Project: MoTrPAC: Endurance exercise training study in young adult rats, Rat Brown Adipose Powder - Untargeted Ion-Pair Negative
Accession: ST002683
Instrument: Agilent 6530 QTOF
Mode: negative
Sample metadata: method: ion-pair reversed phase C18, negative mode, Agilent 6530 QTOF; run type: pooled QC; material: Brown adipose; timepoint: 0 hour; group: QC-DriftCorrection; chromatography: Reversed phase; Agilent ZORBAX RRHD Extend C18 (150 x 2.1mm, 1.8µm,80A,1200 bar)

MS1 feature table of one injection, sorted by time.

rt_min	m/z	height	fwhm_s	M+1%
6.75	1034.944	2.7e3	6	-
6.75	458.962	2.3e3	8	-
6.75	642.914	2.2e3	4	-
6.75	472.902	2.1e3	5	-
6.75	668.931	2.1e3	5	-
6.75	639.914	2.1e3	4	-
6.75	911.980	1.9e3	5	-
6.75	1002.998	1.9e3	9	-
6.77	925.006	7.5e3	7	24
6.77	1112.988	7.1e3	7	29
6.77	822.971	5.2e3	7	-
6.77	574.966	5.0e3	7	-
6.77	994.986	3.8e3	6	-
6.77	1001.000	3.8e3	6	-
6.77	1119.002	2.9e3	7	-
6.77	764.949	2.9e3	7	-
6.77	666.059	2.5e3	6	-
6.77	469.902	2.1e3	6	-
6.79	752.994	4.1e3	9	-
6.80	502.989	5.4e3	5	-
6.80	524.969	3.7e3	6	-
6.80	504.985	2.1e3	9	-
6.80	272.955	2.0e3	4	-
6.80	1134.974	2.0e3	8	-
6.82	491.032	9.4e3	6	20
6.82	373.024	7.3e3	6	-
6.82	506.999	6.5e3	5	-
6.82	435.021	6.2e3	5	-
6.82	395.004	5.2e3	7	-
6.82	332.970	4.9e3	5	-
6.82	482.103	4.4e3	6	-
6.82	513.015	3.3e3	6	-
6.82	437.017	3.2e3	5	-
6.82	1024.043	3.1e3	7	-
6.82	679.008	2.8e3	5	-
6.82	580.985	2.2e3	18	-
6.84	263.007	9.1e3	5	-
6.84	349.081	8.6e3	4	-
6.84	305.055	6.1e3	6	-
6.84	379.039	5.7e3	6	-
6.84	445.049	5.4e3	5	-
6.84	439.030	5.3e3	6	-
6.84	457.004	5.0e3	5	-
6.84	493.083	4.6e3	4	-
6.84	265.004	4.2e3	5	-
6.84	611.042	4.2e3	5	-
6.84	369.052	3.9e3	4	-
6.84	387.058	3.9e3	4	-
6.84	218.982	3.7e3	8	-
6.84	352.957	3.7e3	7	-
6.84	185.044	3.7e3	6	-
6.84	389.036	3.2e3	5	-
6.84	401.022	3.1e3	6	-
6.84	499.052	3.0e3	5	-
6.84	319.017	2.9e3	5	-
6.84	458.999	2.5e3	5	-
6.84	313.004	2.4e3	5	-
6.84	416.993	2.2e3	4	-
6.85	261.029	6.7e3	7	-
6.85	866.080	4.0e3	5	-
6.85	844.099	2.8e3	5	-
6.85	300.985	2.4e3	9	-
6.85	273.038	2.1e3	4	-
6.85	494.044	2.1e3	16	-
6.87	454.088	9.5e3	5	20
6.87	516.040	8.3e3	7	-
6.87	178.845	5.4e3	7	-
6.87	694.067	4.5e3	8	-
6.87	580.120	4.0e3	3	-
6.87	688.053	3.5e3	7	-
6.87	1039.097	3.4e3	6	-
6.87	318.077	3.3e3	5	-
6.87	189.041	3.2e3	9	-
6.87	588.088	3.1e3	8	-
6.87	792.043	3.0e3	7	61
6.87	1001.919	2.5e3	7	-
6.87	346.056	2.5e3	11	-
6.87	760.102	2.4e3	5	-
6.87	1061.079	2.3e3	8	-
6.87	642.065	2.3e3	4	-
6.87	716.050	2.1e3	5	-
6.87	770.061	2.1e3	6	-
6.87	160.843	2.0e3	4	-
6.89	823.122	7.9e3	5	34
6.89	1001.150	7.1e3	6	91
6.89	845.102	6.2e3	6	-
6.89	1136.219	5.2e3	5	57
6.89	409.983	4.3e3	5	-
6.89	530.075	4.3e3	7	-
6.89	1017.116	4.1e3	7	52
6.89	867.086	3.9e3	7	35
6.89	851.119	3.8e3	5	-
6.89	1023.129	3.5e3	5	75
6.89	143.046	3.4e3	6	-
6.89	288.067	3.2e3	7	-
6.89	995.133	2.9e3	5	90
6.89	936.197	2.9e3	5	-
6.89	1130.195	2.7e3	4	-
6.89	801.127	2.7e3	5	-
6.89	999.923	2.6e3	6	-
